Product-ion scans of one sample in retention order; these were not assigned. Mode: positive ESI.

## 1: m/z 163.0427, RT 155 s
m/z:
116.054, 144.049, 163.042, 145.052, 107.060, 154.038, 103.056, 120.082, 104.065, 117.062, 146.064, 135.050, 144.019, 134.068, 115.063, 96.075, 118.065, 136.105, 140.036, 144.079, 116.006, 148.058
Height:
999, 750, 575, 233, 117, 116, 97, 95, 88, 87, 80, 75, 73, 71, 63, 62, 60, 57, 57, 53, 52, 51

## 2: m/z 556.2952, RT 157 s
m/z:
213.125, 227.105, 209.087, 214.127, 301.072, 116.073, 277.108, 181.100, 215.140, 228.103, 227.076, 326.117, 280.163, 326.150, 245.121, 200.072, 316.182, 255.129, 301.029, 210.098, 281.101, 150.086, 284.127, 183.067, 277.193, 278.128, 298.190, 216.127
Height:
999, 252, 166, 113, 106, 86, 82, 65, 53, 49, 48, 46, 41, 40, 39, 32, 32, 31, 31, 31, 30, 30, 30, 30, 30, 29, 28, 28

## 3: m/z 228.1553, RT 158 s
m/z:
206.121, 105.040, 107.055, 209.167, 112.117, 162.096, 179.160, 226.167, 208.154, 165.142, 210.170, 129.145, 180.163, 207.123, 103.062, 121.069, 108.055, 181.047, 181.170, 168.084, 211.096, 134.063, 163.099, 221.091, 119.051, 147.044, 106.034, 113.116
Height:
999, 901, 834, 616, 582, 456, 377, 276, 213, 193, 192, 190, 181, 139, 131, 123, 112, 89, 89, 84, 84, 77, 75, 72, 71, 68, 68, 68

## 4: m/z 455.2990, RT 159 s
m/z:
206.120, 162.095, 277.193, 233.166, 204.105, 163.102, 207.123, 206.089, 105.038, 234.168, 147.052, 278.198, 136.077, 323.084, 147.027, 197.138, 116.078, 234.070, 277.158, 179.125, 208.082, 189.060, 183.153, 133.072, 303.156, 107.056, 275.167, 291.078
Height:
999, 781, 560, 379, 169, 127, 108, 105, 103, 101, 96, 85, 76, 71, 67, 66, 61, 61, 60, 60, 60, 57, 56, 54, 53, 53, 52, 51

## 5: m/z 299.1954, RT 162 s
m/z:
299.195, 249.167, 297.178, 165.020, 281.188, 267.174, 159.097, 177.142, 279.172, 183.031, 237.160, 219.151, 207.153, 181.099, 263.173, 250.167, 209.134, 223.143, 221.170, 268.177, 187.117, 216.118, 136.085, 251.163, 197.126, 119.092, 166.026, 205.138
Height:
999, 757, 552, 480, 475, 363, 344, 341, 334, 334, 282, 269, 264, 255, 219, 165, 152, 147, 144, 142, 137, 131, 125, 125, 119, 117, 117, 115

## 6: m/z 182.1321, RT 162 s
m/z:
139.079, 124.055, 182.130, 140.083, 126.068, 112.118, 139.028, 141.089, 138.069, 152.083, 110.065, 122.088, 135.099, 156.093, 109.098, 111.058, 145.090, 97.091, 112.080, 180.143, 166.147, 165.076, 113.119, 169.097, 97.976, 95.065, 127.075
Height:
999, 467, 272, 224, 140, 52, 51, 50, 49, 47, 41, 36, 33, 31, 29, 29, 27, 27, 27, 27, 26, 25, 25, 25, 24, 24, 23

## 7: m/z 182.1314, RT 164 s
m/z:
139.079, 124.058, 182.133, 140.087, 126.066, 135.098, 112.090, 138.064, 153.100, 106.059, 125.063, 164.086, 167.084, 112.068, 112.120, 96.066, 167.015, 97.086, 112.042
Height:
999, 705, 353, 114, 112, 81, 68, 65, 57, 55, 52, 47, 44, 42, 42, 42, 40, 39, 39

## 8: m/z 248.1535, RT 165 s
m/z:
225.093, 147.048, 155.122, 231.067, 112.118, 204.105, 119.055, 226.094, 129.145, 148.052, 229.203, 232.072, 113.078, 120.058, 210.071, 212.179, 191.033, 131.053, 197.106, 156.122, 207.083, 182.075, 179.091, 107.055, 239.109, 197.128, 202.090, 113.120
Height:
999, 691, 422, 422, 300, 288, 249, 169, 102, 99, 98, 90, 76, 71, 67, 63, 59, 56, 56, 53, 49, 40, 39, 38, 33, 31, 27, 27

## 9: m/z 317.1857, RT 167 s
m/z:
197.131, 317.186, 121.070, 217.135, 97.083, 198.135, 121.046, 103.060, 101.068, 258.173, 122.074, 183.031, 181.141, 116.080, 153.094, 177.060, 157.137, 241.038, 165.018, 172.113, 162.060, 155.125, 175.086, 199.135, 315.198, 221.116, 229.067, 221.069
Height:
999, 902, 391, 148, 121, 89, 77, 74, 59, 53, 53, 53, 51, 50, 50, 47, 46, 46, 43, 43, 43, 40, 39, 37, 37, 36, 36, 35

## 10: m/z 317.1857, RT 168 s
m/z:
197.130, 317.184, 121.069, 234.149, 97.084, 103.060, 176.110, 198.134, 195.119, 217.135, 198.101, 216.138, 144.088, 179.121, 199.145, 148.075, 315.227, 199.132, 181.136, 151.126, 315.170, 192.142, 122.072, 158.123, 116.071, 204.104, 301.161, 195.093
Height:
999, 793, 632, 160, 126, 106, 89, 79, 72, 72, 65, 64, 57, 55, 53, 50, 50, 49, 49, 48, 48, 47, 46, 44, 43, 40, 39, 39

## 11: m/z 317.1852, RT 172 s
m/z:
197.130, 317.185, 121.070, 97.082, 198.133, 217.135, 234.151, 103.061, 122.073, 192.144, 218.138, 216.139, 148.079, 179.124, 98.089, 199.133, 101.068, 198.087, 188.076, 144.083
Height:
999, 879, 518, 106, 101, 74, 54, 45, 39, 21, 18, 17, 16, 14, 13, 12, 12, 11, 11, 10

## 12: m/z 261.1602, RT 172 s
m/z:
160.079, 202.086, 143.078, 244.121, 161.085, 170.064, 245.128, 259.147, 130.068, 105.077, 144.049, 229.097, 158.098, 145.057, 169.073, 185.109, 142.066, 121.070, 230.106, 171.072, 144.076, 243.107, 203.091, 202.039, 159.100, 159.829, 103.059, 168.082
Height:
999, 259, 194, 173, 127, 124, 98, 79, 72, 61, 61, 59, 49, 48, 48, 46, 45, 44, 39, 36, 32, 30, 29, 26, 26, 26, 25, 23

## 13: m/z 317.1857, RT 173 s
m/z:
197.131, 317.185, 121.069, 97.081, 198.136, 217.136, 122.073, 234.151, 103.061, 144.072, 101.070, 218.141, 188.077, 199.144, 141.107, 146.065, 179.122, 271.160, 120.083, 255.112, 230.123, 234.116, 151.127, 170.058, 136.106, 130.087, 299.079, 181.136
Height:
999, 755, 498, 122, 74, 59, 54, 35, 33, 22, 17, 17, 17, 17, 16, 15, 15, 14, 14, 13, 13, 13, 12, 12, 12, 12, 12, 12

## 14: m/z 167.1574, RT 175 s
m/z:
110.089, 167.158, 109.082, 95.067, 123.098, 97.084, 138.048, 124.100, 138.061, 110.043, 103.056, 96.072, 121.074, 107.049, 152.092, 106.075, 111.095, 152.130, 138.099, 125.062, 104.067, 123.057
Height:
999, 855, 123, 108, 95, 55, 45, 44, 44, 41, 39, 31, 30, 28, 27, 27, 27, 25, 22, 19, 19, 19

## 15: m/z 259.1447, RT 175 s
m/z:
244.122, 160.079, 229.098, 144.085, 185.107, 245.124, 183.091, 202.090, 105.075, 259.142, 130.068, 169.080, 184.101, 243.114, 121.069, 143.081, 170.060, 186.115, 230.103, 197.074, 161.083, 121.106, 112.077, 144.049, 158.093, 188.043, 155.090, 120.088
Height:
999, 508, 268, 225, 196, 186, 151, 142, 140, 137, 130, 121, 109, 81, 77, 65, 65, 65, 60, 57, 50, 48, 45, 44, 43, 40, 37, 36

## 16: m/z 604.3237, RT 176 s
m/z:
206.119, 520.281, 550.290, 275.175, 180.105, 150.095, 384.227, 521.280, 216.125, 604.319, 207.120, 551.292, 532.276, 234.133, 277.191, 366.213, 442.266, 162.094, 205.139, 198.112, 425.242, 402.236, 276.185, 223.145, 367.215, 420.245, 586.318, 443.272
Height:
999, 696, 392, 373, 366, 272, 248, 209, 182, 166, 165, 133, 131, 121, 115, 114, 110, 105, 105, 93, 91, 90, 89, 58, 56, 55, 55, 55

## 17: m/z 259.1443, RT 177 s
m/z:
244.122, 160.081, 229.098, 185.111, 169.078, 183.094, 259.146, 144.084, 170.064, 191.034, 245.124, 130.066, 184.104, 170.086, 202.088, 118.072, 105.077, 185.085, 168.085, 243.111, 230.098, 197.078, 143.077, 103.062, 144.048, 186.113, 186.147, 138.103
Height:
999, 439, 425, 239, 201, 193, 159, 154, 145, 137, 129, 124, 101, 101, 96, 79, 75, 74, 70, 70, 62, 61, 61, 57, 54, 53, 50, 47

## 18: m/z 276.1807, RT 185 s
m/z:
184.135, 166.128, 233.165, 182.153, 138.130, 214.101, 240.158, 121.073, 208.132, 198.154, 120.084, 261.077, 183.164, 181.144, 121.106, 106.076, 185.140, 149.059, 124.124, 274.110, 163.111, 152.113, 214.128, 276.182, 187.091, 214.179, 162.098, 132.086
Height:
999, 598, 277, 271, 249, 244, 242, 201, 197, 179, 152, 150, 135, 134, 120, 107, 103, 102, 99, 99, 98, 96, 95, 93, 93, 91, 90, 89

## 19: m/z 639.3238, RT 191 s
m/z:
263.140, 313.176, 295.163, 323.161, 265.152, 293.147, 116.075, 331.190, 218.105, 221.132, 251.141, 341.156, 264.147, 279.137, 359.186, 236.112, 269.154, 296.172, 261.123, 249.132, 440.220, 200.097, 120.085, 218.083, 215.144, 297.142, 470.234, 187.148
Height:
999, 665, 558, 558, 544, 405, 402, 343, 333, 251, 224, 218, 217, 212, 204, 199, 193, 182, 169, 156, 151, 150, 137, 133, 133, 132, 125, 122

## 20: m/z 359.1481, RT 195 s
m/z:
205.052, 223.064, 206.056, 222.079, 165.020, 183.033, 137.064, 163.042, 341.100, 204.068, 177.057, 241.084, 161.064, 193.051, 221.049, 179.035, 121.070, 149.066, 147.049, 131.054, 175.080, 342.097, 242.087, 122.076, 162.068, 151.080, 357.204, 179.068
Height:
999, 214, 168, 163, 124, 122, 110, 87, 81, 78, 63, 51, 50, 47, 43, 41, 37, 37, 36, 34, 33, 33, 33, 27, 27, 26, 26, 25

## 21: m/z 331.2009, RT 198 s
m/z:
211.147, 331.201, 121.070, 254.212, 212.149, 312.250, 122.074, 97.078, 217.134, 236.207, 255.216, 313.064, 216.141, 181.099, 154.129, 201.118, 165.142, 313.253, 151.087, 107.055, 191.038, 221.136, 137.028, 186.102, 329.157, 144.086, 219.112, 294.251
Height:
999, 700, 334, 147, 138, 80, 59, 37, 35, 26, 24, 23, 22, 20, 19, 18, 18, 17, 16, 16, 15, 14, 14, 13, 12, 11, 11, 11

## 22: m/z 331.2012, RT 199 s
m/z:
211.146, 331.202, 121.070, 212.148, 254.215, 97.084, 312.249, 122.073, 313.070, 165.143, 172.139, 236.202, 217.127, 144.087, 109.084, 154.126, 209.136, 255.219, 213.148, 137.067, 103.042, 312.209, 329.221
Height:
999, 707, 352, 136, 73, 48, 40, 22, 18, 18, 17, 15, 14, 14, 14, 14, 13, 13, 13, 12, 12, 11, 10

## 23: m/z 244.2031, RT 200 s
m/z:
212.180, 169.136, 244.202, 194.167, 130.128, 138.130, 191.038, 139.115, 213.180, 112.118, 167.161, 146.066, 154.129, 181.126, 198.188, 111.086, 153.139, 171.138, 186.147, 129.141, 110.075, 181.066, 177.147, 191.104, 111.067, 131.090, 105.081, 147.051
Height:
999, 446, 341, 340, 238, 197, 163, 162, 155, 124, 120, 110, 88, 81, 81, 76, 73, 72, 69, 65, 62, 62, 60, 60, 58, 57, 55, 51

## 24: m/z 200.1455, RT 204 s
m/z:
200.145, 170.099, 174.095, 171.106, 157.092, 172.112, 173.086, 175.066, 159.071, 100.082, 143.067, 145.091, 175.089, 146.096, 131.076, 144.082, 158.063, 189.058, 185.122, 158.100, 172.075, 184.108, 105.044, 146.066, 123.078, 103.062, 158.090, 174.041
Height:
999, 716, 715, 484, 135, 80, 76, 72, 58, 54, 47, 47, 39, 33, 32, 31, 30, 27, 26, 23, 23, 21, 21, 21, 17, 17, 17, 15

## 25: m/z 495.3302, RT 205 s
m/z:
204.141, 204.102, 275.182, 147.049, 275.212, 205.142, 205.105, 147.083, 265.092, 276.194, 169.142, 307.166, 307.114, 284.186, 143.123, 185.137, 276.219, 206.155, 306.189, 147.018, 493.202, 493.270, 301.100, 136.081, 155.122, 339.090, 304.210, 129.146
Height:
999, 817, 394, 385, 326, 158, 141, 140, 109, 96, 89, 88, 86, 83, 81, 81, 78, 76, 76, 75, 74, 73, 72, 70, 69, 65, 64, 62

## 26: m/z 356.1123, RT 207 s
m/z:
339.084, 299.054, 340.088, 356.114, 327.090, 313.070, 321.076, 338.094, 315.188, 154.164, 205.051, 237.158, 297.187, 341.100, 279.166, 219.152, 193.138, 311.090, 121.073, 223.147, 309.078, 261.167, 304.188, 354.195, 249.153, 295.200, 297.166, 255.168
Height:
999, 230, 202, 94, 87, 85, 67, 65, 61, 60, 59, 57, 56, 53, 53, 45, 44, 44, 42, 41, 38, 37, 37, 37, 35, 35, 35, 35

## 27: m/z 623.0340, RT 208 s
m/z:
540.005, 623.033, 477.989, 558.015, 393.969, 455.988, 475.993, 413.978, 415.972, 541.002, 331.955, 351.957, 289.944, 559.017, 269.937, 290.930, 457.987, 204.977, 494.008, 125.997, 329.957, 353.960, 478.990, 311.948, 287.951, 245.943, 414.977, 373.964
Height:
999, 919, 381, 317, 248, 180, 180, 130, 129, 109, 104, 88, 73, 53, 50, 48, 48, 44, 43, 42, 41, 40, 38, 37, 36, 36, 33, 33

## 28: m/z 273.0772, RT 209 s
m/z:
137.029, 218.157, 163.043, 271.060, 255.062, 145.032, 227.072, 135.048, 164.049, 138.032, 178.124, 229.086, 117.039, 181.064, 187.077, 225.059, 258.058, 169.069, 202.121, 209.059, 190.128, 176.110, 148.081, 199.075, 175.106, 223.085, 185.064, 121.070
Height:
999, 887, 446, 266, 133, 128, 95, 90, 72, 68, 65, 63, 61, 61, 57, 54, 53, 53, 51, 50, 49, 47, 45, 42, 41, 41, 41, 40

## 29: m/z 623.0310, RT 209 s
m/z:
623.034, 540.007, 477.990, 558.017, 393.970, 455.987, 475.991, 621.353, 541.012, 415.965, 331.951, 413.981, 351.964, 289.945, 269.939, 457.981, 204.978, 287.945, 559.017, 333.949, 353.953, 291.944, 395.963, 309.952, 476.987, 411.983, 206.118, 290.934
Height:
999, 988, 371, 342, 226, 209, 205, 161, 157, 142, 126, 90, 87, 85, 61, 59, 57, 56, 54, 52, 47, 46, 44, 43, 43, 43, 41, 37

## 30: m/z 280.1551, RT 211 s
m/z:
262.180, 206.120, 178.125, 234.184, 179.133, 263.180, 122.067, 207.119, 146.102, 220.170, 136.081, 121.070, 183.033, 235.189, 174.094, 100.081, 120.087, 137.054, 175.108, 105.063, 149.086, 218.158, 190.123, 220.140, 217.177, 205.110, 244.172, 191.098
Height:
999, 816, 671, 450, 276, 204, 159, 146, 106, 104, 103, 84, 83, 78, 77, 73, 71, 65, 55, 53, 53, 52, 50, 48, 46, 46, 45, 44

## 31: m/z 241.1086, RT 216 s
m/z:
181.089, 221.201, 166.067, 182.096, 148.057, 138.073, 136.053, 138.120, 151.042, 239.211, 95.071, 225.163, 137.111, 165.059, 167.070, 135.051, 148.024, 120.067, 123.077, 151.094, 223.133, 167.103, 183.055, 122.089, 198.074, 239.163, 137.062, 122.071
Height:
999, 210, 153, 142, 107, 86, 85, 69, 66, 58, 51, 48, 46, 44, 43, 42, 41, 37, 37, 37, 37, 36, 36, 35, 35, 34, 34, 33

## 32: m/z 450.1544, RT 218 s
m/z:
313.068, 191.036, 297.112, 314.072, 315.119, 333.135, 192.039, 315.079, 316.130, 217.053, 190.994, 137.053, 161.062, 225.096, 179.039, 314.018, 121.072, 158.126, 298.113, 205.051, 333.072, 133.070, 316.091, 299.051, 448.266, 177.056, 229.134, 192.102
Height:
999, 664, 218, 183, 170, 97, 77, 76, 68, 55, 50, 46, 36, 35, 35, 33, 32, 32, 32, 29, 28, 26, 26, 25, 25, 25, 25, 24

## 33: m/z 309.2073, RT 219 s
m/z:
290.213, 272.204, 291.215, 307.236, 192.144, 279.211, 254.211, 138.136, 307.205, 187.129, 131.091, 100.116, 292.198, 105.075, 145.104, 172.136, 165.070, 159.120, 234.152, 210.152, 272.173, 146.081, 154.132, 179.158, 262.217, 293.223, 218.127, 147.126
Height:
999, 620, 590, 474, 471, 427, 371, 340, 320, 293, 285, 278, 278, 266, 252, 235, 232, 228, 226, 221, 219, 217, 212, 208, 207, 199, 196, 187

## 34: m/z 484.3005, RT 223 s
m/z:
484.301, 156.078, 110.078, 438.288, 137.065, 193.127, 157.082, 466.293, 482.206, 183.085, 140.073, 112.093, 481.280, 143.085, 439.268, 161.066, 296.188, 211.136, 237.118, 263.072, 482.277, 193.098, 257.153, 147.042, 183.112, 239.145, 203.033, 268.121
Height:
999, 582, 340, 297, 187, 119, 116, 105, 98, 90, 88, 84, 83, 83, 82, 81, 80, 78, 78, 77, 76, 75, 74, 73, 72, 71, 70, 67

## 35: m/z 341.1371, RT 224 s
m/z:
137.065, 251.106, 339.226, 219.083, 175.079, 247.080, 225.051, 292.113, 305.223, 321.223, 323.234, 248.087, 231.081, 187.079, 292.191, 309.231, 138.069, 307.201, 321.199, 293.192, 197.134, 293.170, 263.103, 191.084, 203.088, 291.094, 279.103, 277.082
Height:
999, 579, 529, 388, 246, 238, 203, 191, 191, 191, 171, 168, 164, 161, 157, 156, 152, 151, 146, 140, 139, 137, 136, 134, 132, 123, 120, 119

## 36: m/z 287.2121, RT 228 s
m/z:
153.022, 163.042, 167.159, 121.070, 287.212, 145.033, 135.048, 179.034, 154.028, 164.045, 123.050, 171.029, 168.160, 271.057, 107.058, 103.060, 205.046, 139.044, 117.041, 187.044, 151.044, 126.134, 152.973, 217.043, 225.108, 162.991, 172.127, 122.073
Height:
999, 506, 244, 160, 150, 112, 110, 80, 61, 59, 44, 41, 32, 29, 29, 25, 25, 25, 22, 20, 20, 19, 18, 17, 15, 15, 14, 14

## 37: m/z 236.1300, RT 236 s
m/z:
120.087, 192.177, 121.088, 173.121, 135.089, 175.115, 160.054, 135.062, 181.099, 161.083, 186.093, 165.108, 201.120, 151.094, 124.104, 138.117, 166.113, 133.006, 145.073, 204.142, 234.186, 115.059, 177.108, 196.170, 104.066, 191.128, 155.058, 192.133
Height:
999, 232, 96, 93, 88, 77, 70, 64, 63, 62, 62, 62, 61, 59, 58, 55, 55, 54, 53, 53, 51, 51, 49, 48, 48, 47, 47, 47

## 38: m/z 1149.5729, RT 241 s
m/z:
205.072, 187.064, 439.359, 421.347, 457.366, 127.042, 241.071, 337.112, 145.055, 206.075, 440.357, 141.021, 169.055, 422.345, 319.107, 458.367, 219.177, 163.062, 247.081, 109.032, 283.079, 301.091, 439.300, 159.038, 97.037, 223.064, 233.186, 215.174
Height:
999, 439, 417, 218, 147, 138, 135, 134, 129, 115, 115, 109, 105, 98, 95, 88, 84, 80, 78, 70, 70, 61, 59, 57, 51, 48, 47, 41

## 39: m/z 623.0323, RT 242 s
m/z:
540.006, 623.033, 477.989, 558.013, 393.970, 475.994, 455.987, 415.969, 413.974, 331.951, 351.962, 541.010, 289.941, 457.980, 125.997, 333.950, 287.950, 329.956, 291.939, 478.988, 414.968, 373.965, 168.005, 269.944, 248.978, 391.965, 332.937, 621.342
Height:
999, 940, 414, 236, 234, 228, 206, 145, 141, 92, 87, 73, 73, 68, 67, 60, 55, 53, 49, 48, 47, 45, 37, 37, 36, 36, 34, 34

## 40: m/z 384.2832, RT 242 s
m/z:
293.209, 384.282, 211.134, 139.118, 294.207, 151.113, 275.198, 311.217, 382.272, 305.219, 165.134, 333.217, 149.100, 119.091, 223.139, 365.273, 109.107, 137.098, 193.121, 153.131, 313.075, 299.058, 382.217, 270.180, 173.123, 313.051, 291.205, 323.237
Height:
999, 855, 460, 291, 267, 247, 238, 237, 233, 220, 219, 218, 206, 204, 204, 189, 183, 174, 168, 167, 158, 157, 155, 154, 148, 143, 141, 141

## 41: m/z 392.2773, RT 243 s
m/z:
392.279, 292.227, 274.216, 293.229, 101.068, 275.225, 149.026, 275.175, 246.226, 294.225, 171.122, 244.136, 390.271, 290.211, 374.265, 120.086, 260.136, 121.073, 189.104, 259.099, 345.237, 187.149, 197.132, 221.114, 183.118, 390.240, 355.279, 359.248
Height:
999, 780, 184, 130, 58, 53, 33, 27, 16, 16, 12, 12, 12, 12, 11, 11, 11, 10, 10, 10, 10, 10, 10, 9, 9, 9, 9, 9

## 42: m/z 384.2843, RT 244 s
m/z:
299.055, 384.283, 293.211, 369.130, 139.117, 382.280, 300.060, 291.208, 275.202, 121.068, 98.077, 165.134, 198.163, 365.284, 313.078, 294.223, 137.064, 311.222, 181.129, 382.225, 368.276, 222.155, 151.112, 318.207, 309.070, 364.269, 109.106, 149.104
Height:
999, 447, 246, 172, 124, 119, 118, 111, 95, 88, 78, 72, 69, 69, 67, 66, 63, 62, 58, 55, 53, 53, 52, 50, 49, 48, 47, 46

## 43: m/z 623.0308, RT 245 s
m/z:
540.006, 623.031, 477.992, 558.015, 393.970, 475.992, 455.987, 413.978, 415.972, 351.959, 331.952, 541.005, 395.968, 289.944, 457.985, 559.002, 329.959, 290.928, 291.939, 287.946, 311.958, 478.991, 476.996, 125.997, 373.957, 416.954, 354.948, 367.213
Height:
999, 863, 383, 329, 199, 175, 174, 152, 144, 111, 107, 104, 68, 65, 59, 54, 53, 52, 51, 51, 42, 41, 40, 38, 38, 33, 33, 33

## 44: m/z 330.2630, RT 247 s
m/z:
299.055, 300.059, 165.022, 183.032, 184.136, 144.142, 166.128, 100.081, 166.020, 141.024, 182.153, 157.099, 271.064, 121.070, 188.134, 173.108, 107.085, 279.062, 126.130, 109.108, 271.147, 301.066, 202.156, 185.140, 119.090, 95.056, 301.050, 108.031
Height:
999, 221, 123, 121, 110, 60, 45, 36, 28, 26, 26, 22, 20, 18, 17, 17, 16, 16, 15, 14, 14, 14, 14, 14, 14, 13, 13, 13

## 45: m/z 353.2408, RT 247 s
m/z:
335.269, 109.083, 353.242, 336.269, 317.256, 333.249, 165.140, 322.201, 351.253, 351.215, 299.056, 304.195, 139.115, 105.078, 337.262, 318.258, 208.135, 351.172, 293.214, 138.060, 137.108, 334.236, 176.107, 135.086, 294.246, 133.107, 303.210, 320.205
Height:
999, 226, 222, 202, 143, 135, 116, 93, 86, 85, 74, 70, 66, 60, 56, 52, 51, 50, 47, 43, 41, 40, 39, 39, 37, 37, 36, 35

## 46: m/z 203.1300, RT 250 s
m/z:
174.096, 125.104, 175.101, 107.093, 201.143, 145.091, 173.090, 146.100, 161.090, 97.108, 135.077, 134.085, 158.079, 126.108, 176.106, 117.065, 143.074, 188.097, 111.076, 105.080, 159.096, 187.087, 98.105, 121.109, 144.100, 146.075, 130.059, 176.145
Height:
999, 311, 235, 218, 179, 169, 142, 133, 123, 119, 103, 96, 93, 75, 73, 71, 63, 63, 60, 58, 57, 53, 53, 53, 51, 47, 45, 45

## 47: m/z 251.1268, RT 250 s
m/z:
204.141, 189.117, 176.109, 205.142, 161.086, 175.103, 134.064, 160.080, 174.091, 206.190, 188.108, 182.053, 160.047, 205.050, 148.112, 120.086, 178.121, 159.079, 235.220, 162.092, 217.105, 138.131, 190.134, 190.118, 251.129, 232.136, 122.070, 158.095
Height:
999, 257, 255, 203, 183, 148, 143, 137, 82, 79, 78, 58, 46, 41, 40, 38, 37, 36, 36, 35, 34, 33, 32, 32, 31, 31, 31, 28

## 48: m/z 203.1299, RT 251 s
m/z:
174.093, 160.081, 161.084, 175.104, 189.121, 188.109, 145.094, 146.100, 132.086, 107.094, 125.096, 159.103, 97.108, 158.082, 117.073, 147.074, 134.061, 146.065, 176.113, 201.122, 144.055, 135.087, 173.087, 133.052, 201.143, 166.061, 153.023, 133.093
Height:
999, 539, 422, 367, 231, 223, 195, 162, 152, 141, 122, 122, 114, 109, 103, 99, 98, 94, 90, 87, 86, 81, 75, 74, 74, 72, 68, 67

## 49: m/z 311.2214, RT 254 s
m/z:
144.086, 309.250, 151.116, 293.215, 309.224, 145.087, 209.204, 107.056, 131.090, 291.243, 165.132, 276.197, 121.035, 200.161, 275.206, 109.107, 147.120, 294.204, 105.074, 133.107, 137.104, 121.108, 107.088, 219.160, 177.128, 119.091, 141.096, 193.138
Height:
999, 693, 449, 361, 353, 284, 284, 263, 200, 194, 190, 182, 169, 169, 159, 157, 156, 156, 146, 132, 131, 131, 125, 113, 108, 101, 100, 100

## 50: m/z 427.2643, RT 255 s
m/z:
427.264, 425.291, 424.286, 407.290, 407.332, 377.255, 424.227, 121.072, 389.312, 408.267, 288.193, 409.298, 224.171, 147.120, 193.123, 295.201, 200.172, 177.128, 354.256, 395.278, 139.092, 211.141, 281.173, 365.233, 226.099, 166.088, 209.103, 147.083
Height:
999, 331, 219, 118, 66, 63, 61, 58, 52, 52, 52, 51, 48, 48, 47, 47, 46, 43, 43, 43, 43, 42, 42, 42, 41, 41, 41, 41

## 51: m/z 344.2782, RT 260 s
m/z:
115.116, 196.137, 126.132, 125.100, 189.112, 147.122, 313.071, 342.252, 107.090, 293.216, 275.202, 342.221, 121.108, 159.124, 109.104, 135.119, 177.130, 95.093, 157.104, 173.124, 117.072, 121.067, 131.088, 133.109, 149.136, 149.102, 228.145, 234.157
Height:
999, 626, 494, 347, 314, 310, 307, 304, 293, 290, 260, 245, 214, 195, 193, 174, 171, 165, 163, 163, 160, 160, 153, 151, 150, 146, 146, 145

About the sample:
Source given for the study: animalia
MS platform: maXis
Preparation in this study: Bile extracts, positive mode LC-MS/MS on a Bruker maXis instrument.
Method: positive mode LC-MS/MS, maXis
Material: bile
Study: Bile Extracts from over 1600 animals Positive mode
